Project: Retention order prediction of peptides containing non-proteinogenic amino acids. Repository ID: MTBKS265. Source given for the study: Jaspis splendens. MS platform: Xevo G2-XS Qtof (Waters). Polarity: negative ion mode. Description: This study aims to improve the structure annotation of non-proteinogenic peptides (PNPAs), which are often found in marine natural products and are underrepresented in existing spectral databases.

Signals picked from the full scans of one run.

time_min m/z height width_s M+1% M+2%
10.78 297.737 5.4e2 1 - -
10.78 134.891 3.9e2 1 - -
10.79 391.255 3.1e2 1 - -
10.79 469.339 2.8e2 1 - -
10.80 588.403 3.2e2 2 35 -
10.80 339.211 3.1e2 1 - -
10.80 325.186 2.9e2 2 - -
10.80 200.859 2.8e2 1 - -
10.80 99.930 4.3e2 1 - -
10.80 117.934 4.1e2 2 - -
10.80 339.195 2.9e2 1 - -
10.81 144.923 5.6e2 1 - -
10.81 187.940 2.9e2 1 - -
10.81 377.278 2.9e2 1 - -
10.82 297.244 4.5e2 1 - -
10.82 299.265 3.6e2 1 - -
10.82 295.736 4.8e2 1 - -
10.82 144.921 3.2e2 0 - -
10.83 216.853 3.4e2 3 - -
10.83 136.894 4.9e2 1 - -
10.83 588.407 3.7e2 1 - -
10.83 297.251 3.2e2 1 - -
10.84 153.874 3.0e2 1 - -
10.84 136.891 3.0e2 1 - -
10.84 339.216 4.2e2 1 - -
10.84 102.932 2.9e2 1 - -
10.84 295.740 4.9e2 1 - -
10.84 637.150 3.0e2 3 - -
10.85 297.736 5.4e2 2 - -
10.86 134.898 5.3e2 1 - -
10.86 200.860 4.4e2 2 - -
10.86 325.185 2.8e2 2 - -
10.86 117.929 5.7e2 1 - -
10.86 339.199 4.1e2 2 - -
10.87 117.934 6.0e2 1 - -
10.87 234.819 4.6e2 1 - -
10.87 114.933 4.0e2 2 - -
10.87 102.935 3.4e2 1 - -
10.87 649.436 2.7e2 1 - -
10.88 637.156 3.8e2 1 - -
